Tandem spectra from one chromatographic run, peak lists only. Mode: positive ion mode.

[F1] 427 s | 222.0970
165.068 5
165.076 6
166.083 6
192.083 7
206.098 23
207.105 100
208.108 8
220.113 4

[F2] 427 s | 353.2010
84.082 40
95.087 43
97.072 47
105.037 97
107.052 46
123.089 44
124.078 36
135.077 40
145.113 100
147.073 40
149.026 69
158.105 61
165.088 42
200.113 88
201.099 39
203.165 42
211.136 39
223.185 36
226.089 45
230.101 38
231.991 42
237.111 58
253.098 55
254.139 44
254.158 82
272.149 39
293.212 45
295.234 42
296.073 39
297.036 63
307.223 36
307.241 65
317.182 44
318.230 50
335.228 60
335.273 38

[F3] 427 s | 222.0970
165.072 13
166.077 6
206.098 22
207.105 100
208.110 13

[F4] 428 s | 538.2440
149.023 13
207.066 27
228.159 6
238.146 10
256.156 10
265.107 100
266.112 11

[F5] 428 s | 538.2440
149.025 14
207.067 28
208.070 4
228.160 4
238.146 10
256.154 7
265.108 100
266.114 13

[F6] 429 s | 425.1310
97.105 47
101.066 72
135.078 42
149.024 51
161.131 59
163.160 44
169.089 37
185.140 100
189.046 44
189.107 48
190.107 65
202.092 55
215.050 60
238.151 57
244.134 40
247.072 36
255.157 53
277.148 99
282.129 45
285.165 62
299.239 65
315.234 62
325.170 39
326.131 42
332.239 36
343.163 38
343.237 89
344.218 38
355.092 59
363.094 47
367.103 47
367.117 54
368.127 47
385.139 40
407.295 38
408.293 38

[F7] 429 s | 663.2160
149.024 17
207.065 91
208.070 9
247.100 5
265.108 100
266.113 15
421.152 6
645.211 7

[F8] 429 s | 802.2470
89.065 9
112.116 9
149.025 37
193.047 7
207.024 27
207.034 41
207.062 8
237.085 26
251.055 56
252.060 8
265.104 11
281.103 21
295.080 24
342.134 8
343.138 6
413.132 5
443.097 15
444.106 5
473.147 100
474.150 18
474.163 7
487.125 59
488.138 25
531.150 14
599.366 6
610.168 6
644.319 5
685.204 7
687.365 6
709.216 22
710.219 6
712.385 7
723.193 5
772.846 5
785.214 7
785.346 8

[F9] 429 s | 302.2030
71.061 8
71.081 7
74.023 12
77.041 12
88.041 14
91.051 7
94.065 8
111.067 7
119.092 10
120.042 7
137.072 8
138.078 100
146.096 7
158.063 7
172.069 9
174.057 8
193.143 8
193.153 8
199.138 10
202.161 21
204.112 7
220.117 7
220.132 16
220.156 74
221.043 13
221.137 8
221.154 13
243.215 7
256.174 8
256.236 17
256.264 9
257.094 7
260.107 20
272.163 9
285.191 20
285.204 9

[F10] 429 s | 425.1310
91.058 39
112.112 37
135.052 24
149.024 79
161.131 24
162.137 25
183.102 20
185.071 31
201.091 44
206.076 24
207.067 46
210.154 23
216.113 21
229.018 25
231.158 24
247.097 24
247.113 21
251.098 20
255.106 24
259.132 100
268.037 24
269.195 23
280.106 30
305.145 20
308.184 29
315.223 28
325.161 23
343.198 33
355.225 24
367.111 34
367.123 45
367.187 20
379.229 23
385.126 29
407.205 29
407.286 20

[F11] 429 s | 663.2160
149.024 15
207.065 91
208.068 9
265.107 100
266.109 11
645.218 7

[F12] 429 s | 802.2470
103.043 6
149.022 27
149.033 22
193.044 7
207.027 48
207.038 19
207.047 10
207.069 7
251.048 12
251.057 34
252.053 14
265.109 13
281.092 6
295.070 6
295.085 24
325.141 12
378.227 6
413.116 6
443.095 12
471.175 7
473.146 100
474.154 13
477.079 7
478.682 6
487.123 35
488.130 11
517.177 5
518.157 6
531.163 9
570.366 7
709.232 7
710.230 16
749.418 6
783.381 6
785.297 9

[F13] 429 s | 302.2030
71.059 9
79.056 9
88.040 10
105.078 8
107.052 12
109.096 8
116.105 13
125.143 11
136.124 13
138.079 99
139.052 10
151.130 11
155.086 10
157.116 9
160.082 10
160.112 12
176.968 9
177.099 8
184.019 12
195.108 9
196.218 10
220.148 30
220.159 100
221.097 13
221.131 10
221.142 8
221.159 19
227.045 8
229.104 8
230.194 10
242.229 10
244.199 9
256.225 8
257.238 11
284.234 12
302.202 18

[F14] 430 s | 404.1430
98.024 5
99.007 4
113.062 5
133.029 7
136.060 10
148.039 4
149.025 100
150.029 5
207.066 32
230.118 69
231.128 7
238.141 5
288.160 16
288.172 6
289.163 4

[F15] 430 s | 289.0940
88.076 11
91.054 10
92.057 10
105.073 10
107.055 11
110.057 16
115.056 17
117.073 23
119.082 11
129.075 9
131.066 11
132.097 9
135.122 10
147.120 20
148.074 15
155.090 21
162.094 10
163.119 9
165.070 11
205.104 8
213.119 10
215.089 24
227.083 8
228.094 100
228.108 23
229.102 79
229.119 13
230.103 10
231.084 19
231.096 13
232.093 36
233.087 10
233.095 12
243.121 55
244.124 11
272.109 17

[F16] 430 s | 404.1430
98.024 5
121.035 4
133.026 8
136.062 9
149.024 100
150.027 7
207.066 30
230.118 72
231.121 10
238.144 4
288.158 17
288.173 9

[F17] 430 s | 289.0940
81.078 12
91.052 24
110.064 14
116.068 19
117.075 32
120.089 17
129.069 22
131.087 12
145.060 12
145.102 22
147.124 14
148.057 20
148.078 13
161.075 11
164.142 11
190.064 12
191.119 29
191.155 15
203.119 15
207.184 14
207.201 12
208.173 14
215.085 21
215.100 21
218.097 19
228.091 50
229.102 100
231.080 31
231.118 13
231.129 14
243.120 92
244.081 14
244.127 16
261.142 17
272.238 11
274.156 14

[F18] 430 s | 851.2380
155.077 2
173.133 1
237.082 1
245.764 1
331.182 1
412.811 1
414.120 2
425.212 3
483.252 1
486.279 2
495.195 2
545.262 1
560.950 1
590.845 1
609.411 2
615.828 1
633.542 2
681.613 2
696.224 1
704.666 2
712.847 1
722.906 2
752.268 1
752.334 2
766.773 1
772.486 1
780.375 1
789.298 2
792.021 2
793.481 2
829.453 1
833.437 1
833.979 2
834.463 1
835.452 2
851.239 100

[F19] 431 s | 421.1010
107.088 9
109.102 7
133.029 7
133.100 7
147.080 25
149.023 100
149.031 25
150.028 6
157.050 6
166.133 6
178.049 7
178.116 5
178.135 6
189.051 24
189.062 19
191.069 9
205.136 26
207.066 42
215.182 6
224.055 8
227.183 6
229.202 10
247.097 18
275.215 16
277.067 23
277.080 17
278.072 6
303.254 7
318.161 8
318.177 17
318.189 8
321.258 56
339.208 13
339.226 6
339.258 10
339.272 25

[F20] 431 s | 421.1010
72.082 8
109.102 11
121.027 7
133.032 11
147.083 43
149.023 100
150.026 11
161.127 6
166.122 12
178.118 8
178.127 8
187.151 7
189.051 19
189.060 48
191.072 13
205.133 25
206.139 6
207.065 41
224.056 12
224.066 6
240.242 10
247.098 23
265.104 9
275.215 8
277.073 49
303.241 9
318.175 14
321.253 62
322.257 13
335.115 9
339.206 13
339.263 20
340.272 9
403.339 12
404.241 6
417.920 11

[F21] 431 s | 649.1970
100.108 5
100.117 7
149.023 14
207.058 9
207.068 35
208.078 6
229.063 8
247.093 7
251.090 7
265.109 100
266.110 15
269.101 40
348.143 6
363.130 6
393.753 5
407.172 6
413.106 6
414.130 12
421.141 5
435.126 11
445.226 6
455.113 10
469.286 6
471.160 10
471.176 5
475.159 6
613.205 5
631.200 5
631.221 7
631.389 6

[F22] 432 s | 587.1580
149.023 44
157.049 17
189.055 13
207.065 100
208.067 5
247.097 16
277.072 10
297.040 8
355.082 44
356.088 7
413.123 40
414.126 9

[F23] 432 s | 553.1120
133.087 8
149.023 10
149.029 4
157.049 7
207.067 53
208.070 7
229.048 100
230.053 9
299.129 56
363.108 22
387.110 4
395.072 24
413.122 11
435.105 12
436.110 5
453.119 6

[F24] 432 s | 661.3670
151.114 20
161.059 6
207.066 27
217.119 22
236.201 37
248.125 5
264.198 44
265.106 32
265.157 22
398.192 100
399.197 19
413.131 5

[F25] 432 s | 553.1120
133.087 6
149.025 18
157.048 4
171.007 6
207.066 41
208.069 5
229.047 100
230.052 6
299.129 54
305.071 5
347.073 4
355.076 5
363.109 27
395.077 19
413.119 7
435.106 19
453.114 7

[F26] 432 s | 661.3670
95.053 5
117.092 6
149.026 9
151.114 26
161.062 5
200.098 5
207.065 31
207.075 6
217.119 29
218.123 5
236.201 43
247.097 6
248.138 9
264.198 37
265.109 44
265.155 19
265.209 4
311.156 5
380.179 9
398.194 100
399.187 6
399.203 15
413.126 10
421.145 4
421.162 5
463.749 4
471.167 7
509.178 4
644.260 7
645.232 7
661.362 13

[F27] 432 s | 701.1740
133.090 16
162.059 20
172.038 17
202.036 14
207.065 77
245.024 100
246.156 16
265.104 65
265.119 28
266.109 33
271.182 16
277.213 14
292.693 27
359.203 14
363.108 22
375.141 18
413.125 21
419.061 15
437.109 21
438.100 19
453.132 13
467.268 15
471.230 16
477.119 14
517.600 17
535.171 14
539.354 14
623.379 21
643.133 24
647.235 15
652.692 17
683.300 19
684.270 14
684.296 15
685.232 20
685.381 16

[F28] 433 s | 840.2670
839.264 20
840.267 100
840.338 1
840.417 1
840.468 2

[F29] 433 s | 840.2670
839.264 20
840.267 100
840.348 1
840.427 1
840.466 1
840.490 2

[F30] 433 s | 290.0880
244.113 100
245.117 13
272.107 8

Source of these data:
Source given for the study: cover crops
Preparation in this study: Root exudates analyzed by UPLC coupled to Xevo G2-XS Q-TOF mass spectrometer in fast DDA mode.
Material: root exudate
Title: CoverCrop RootExudates LCMS/MS DDA
Keywords: cover crops
Repository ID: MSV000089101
